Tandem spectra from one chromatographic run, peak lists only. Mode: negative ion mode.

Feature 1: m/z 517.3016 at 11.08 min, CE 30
59.0139;100.00
156.9919;28.98
165.0103;28.86
341.6526;38.18
477.0067;33.40

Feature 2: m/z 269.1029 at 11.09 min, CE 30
84.8715;100.00

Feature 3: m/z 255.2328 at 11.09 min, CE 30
87.0084;0.66
255.2323;100.00

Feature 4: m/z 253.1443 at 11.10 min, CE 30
209.1543;100.00

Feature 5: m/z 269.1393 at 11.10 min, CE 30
225.1499;100.00

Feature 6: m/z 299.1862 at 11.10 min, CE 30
59.0138;96.19
85.0143;29.42
87.0090;55.91
217.0040;28.88
299.1884;100.00

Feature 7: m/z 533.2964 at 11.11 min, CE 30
57.0348;53.52
59.0138;100.00
87.0090;65.72
97.0662;73.44
101.0092;57.57
237.3008;50.20
325.7090;52.34
383.7216;58.45

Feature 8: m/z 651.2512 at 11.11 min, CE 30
74.5184;9.91
79.4646;9.20
82.3684;10.94
87.0852;10.67
293.0708;100.00
361.1304;56.40

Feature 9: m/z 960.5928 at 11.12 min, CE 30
141.0169;100.00
295.2648;2.32
301.2188;5.66
804.5359;2.86

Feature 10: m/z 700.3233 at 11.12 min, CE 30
104.9822;11.16
118.9983;12.81
253.2177;20.28
267.2325;70.65
268.2385;16.77
281.2488;100.00
282.2534;37.04

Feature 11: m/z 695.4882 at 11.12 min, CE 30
188.2321;78.47
218.1405;100.00
435.1753;81.05
505.1144;88.62

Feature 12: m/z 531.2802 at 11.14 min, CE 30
82.9622;93.02
281.5769;100.00

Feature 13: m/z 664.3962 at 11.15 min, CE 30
143.8524;3.16
359.1847;100.00
360.1892;8.00
391.1732;4.31
563.3398;9.76
591.6303;3.19

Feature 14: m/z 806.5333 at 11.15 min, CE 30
107.9671;10.13
168.0427;9.71
250.0495;9.64
257.2280;24.98
258.2308;19.60
295.2657;22.45
296.2682;32.20
301.2180;100.00
302.2225;35.40
303.2244;16.67
803.9769;10.12

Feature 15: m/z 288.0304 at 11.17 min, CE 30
59.0138;100.00
113.0606;2.25
185.9631;3.30
203.9736;10.40
227.9734;14.58
228.9805;4.82

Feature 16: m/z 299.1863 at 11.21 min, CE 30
59.0137;88.93
66.9535;26.57
87.0089;43.84
99.0448;32.00
217.0024;45.74
299.1884;100.00

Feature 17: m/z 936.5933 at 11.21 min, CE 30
141.0168;100.00
262.7196;5.97
267.2333;7.09
377.6143;6.82

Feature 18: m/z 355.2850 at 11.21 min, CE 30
59.0139;66.94
87.0088;64.50
90.8853;46.19
97.0661;44.48
305.1934;51.46
345.2569;50.54
355.2885;100.00

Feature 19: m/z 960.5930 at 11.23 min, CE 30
136.1556;12.61
141.0170;100.00
218.9119;10.54
435.2202;11.75

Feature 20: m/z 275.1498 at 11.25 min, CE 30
59.0140;91.85
72.9468;42.41
87.0087;59.67
97.0674;38.65
143.0723;63.13
267.8615;33.25
275.1522;100.00

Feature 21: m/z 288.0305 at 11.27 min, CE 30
59.0138;100.00
185.9630;4.31
203.9730;12.45
227.9733;18.43
228.0013;2.87
228.9802;6.40
261.2281;2.31

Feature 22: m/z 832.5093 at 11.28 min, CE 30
174.9357;7.32
257.2284;19.29
261.9916;7.42
269.2490;64.70
301.2180;100.00
302.2214;8.14
466.2999;11.17
750.5040;33.64

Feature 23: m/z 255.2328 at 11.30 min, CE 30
87.0086;0.60
255.2323;100.00

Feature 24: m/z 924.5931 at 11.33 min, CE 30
141.0168;100.00
194.7879;2.99
691.7223;2.99
695.2952;2.91
768.5411;3.95

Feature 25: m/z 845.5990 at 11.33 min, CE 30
279.2328;86.67
280.2362;100.00
281.2432;91.16
282.2515;48.34
283.2555;28.37
289.7308;7.76
410.3832;7.50
586.6895;6.64
628.5933;7.10
770.5554;13.70
771.5626;37.74

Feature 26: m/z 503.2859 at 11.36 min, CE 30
59.0138;100.00
87.0089;39.75
99.0454;36.55
124.1067;33.89
221.8131;32.45

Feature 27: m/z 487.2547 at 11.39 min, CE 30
57.5985;32.69
59.0139;100.00
94.2277;34.79
103.3005;32.84
199.7161;32.50
284.3069;38.99
296.0695;37.28

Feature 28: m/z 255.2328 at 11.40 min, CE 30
87.0087;0.76
255.2324;100.00

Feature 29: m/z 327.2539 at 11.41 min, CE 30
59.0139;59.52
117.8694;19.59
123.1481;19.58
309.2439;27.47
327.2577;100.00

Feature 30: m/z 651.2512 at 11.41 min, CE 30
86.9751;8.18
225.0067;11.29
276.2631;6.79
293.0700;100.00
361.1325;65.19
362.1355;7.15
446.0567;7.46

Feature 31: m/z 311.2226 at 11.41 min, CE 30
223.2059;58.98
311.2234;100.00

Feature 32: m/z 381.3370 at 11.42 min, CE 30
56.3990;12.95
77.4582;15.17
81.6411;13.61
89.7230;12.76
381.3420;100.00

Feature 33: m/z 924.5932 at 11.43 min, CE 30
141.0168;100.00
175.8452;2.29
279.2325;5.23
391.2759;3.31
833.4181;3.38

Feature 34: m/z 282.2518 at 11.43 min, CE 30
57.0344;7.88
83.0496;7.33
94.8970;6.35
154.8073;6.32
282.2516;100.00

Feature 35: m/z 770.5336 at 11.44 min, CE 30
125.8511;5.24
168.0075;6.34
213.8448;5.43
253.2172;51.81
255.2344;16.04
264.9334;4.90
265.8576;5.36
267.2326;24.24
279.2327;100.00
279.2685;6.19
280.2373;42.58
281.2445;26.00
282.2530;23.75
283.2639;32.79
295.2653;6.34
447.6744;5.63
457.7479;5.86
507.0041;5.69
688.4925;12.95
770.5333;31.37

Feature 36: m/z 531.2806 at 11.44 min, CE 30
57.0577;48.36
59.0138;100.00
87.0090;59.33
109.9602;63.43
117.8695;41.28
143.0708;49.95

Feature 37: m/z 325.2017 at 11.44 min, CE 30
73.1062;100.00

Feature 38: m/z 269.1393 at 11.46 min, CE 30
269.1043;17.88
269.1769;23.51
269.2127;92.09
269.2495;100.00

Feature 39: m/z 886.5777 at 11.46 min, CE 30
141.0169;100.00
169.2198;11.11
281.2483;12.59
621.5733;9.77

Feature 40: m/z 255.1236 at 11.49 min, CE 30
173.0448;92.08
255.1237;100.00

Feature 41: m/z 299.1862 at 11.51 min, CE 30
59.0138;100.00
81.9168;25.49
87.0088;49.90
143.0714;34.77
217.0042;54.79
299.1885;76.95

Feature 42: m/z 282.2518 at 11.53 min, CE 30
65.1405;6.56
111.0072;6.54
137.3476;7.07
169.7783;6.81
240.8645;7.45
241.6707;6.82
282.2515;100.00

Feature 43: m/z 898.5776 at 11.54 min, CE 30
110.7684;2.52
110.9520;2.43
141.0168;100.00
267.2333;4.15

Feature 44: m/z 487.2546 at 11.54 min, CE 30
59.0140;100.00
87.0089;40.72
195.0061;34.13
276.1956;36.13

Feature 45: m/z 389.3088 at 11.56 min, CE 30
51.5572;5.25
53.4080;4.28
59.0138;100.00
74.7187;4.70
87.0084;6.08
99.0451;6.67
110.7421;4.29
162.6276;4.87
342.4336;5.45

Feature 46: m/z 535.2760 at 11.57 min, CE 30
59.0139;100.00
85.0095;75.63
97.0655;68.26
97.9610;60.89
104.9573;71.39
515.2741;65.23

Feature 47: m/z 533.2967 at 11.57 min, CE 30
59.0137;100.00
87.0091;72.07
97.0663;81.59
112.9857;79.54
295.8088;66.02
316.3522;73.49
389.3510;68.36
441.3462;77.73
530.6132;76.95

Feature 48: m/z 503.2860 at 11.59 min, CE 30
59.0139;100.00
87.0085;38.04
88.0151;31.84
89.9091;31.74
129.0568;35.82
265.2370;34.57
300.3549;41.09

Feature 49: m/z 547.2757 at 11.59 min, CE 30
59.0138;100.00
143.3834;59.28
145.4495;58.94

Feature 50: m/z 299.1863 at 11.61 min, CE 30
59.0139;100.00
87.0089;56.40
216.1549;26.15
217.0027;58.94
299.1887;63.09

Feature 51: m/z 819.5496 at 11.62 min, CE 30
126.8369;5.61
143.9073;5.89
204.7641;6.34
267.2328;90.82
268.2366;100.00
269.2395;44.60
270.2422;11.20
275.2029;7.90
303.2342;15.98
744.5389;13.12
745.5490;24.17
786.5410;6.77

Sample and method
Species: Caenorhabditis elegans
Acquired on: Thermo Orbitrap ID-X Tribrid
Study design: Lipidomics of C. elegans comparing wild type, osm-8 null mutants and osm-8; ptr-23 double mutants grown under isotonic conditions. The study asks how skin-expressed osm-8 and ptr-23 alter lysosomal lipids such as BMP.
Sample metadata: material: whole worms (day 1 adults); medium: NGM plates with OP50, 51 mM NaCl; method: negative mode lipidomics, C18; genotype: osm-8(dr170) mutant; time: day 1 adult
Title: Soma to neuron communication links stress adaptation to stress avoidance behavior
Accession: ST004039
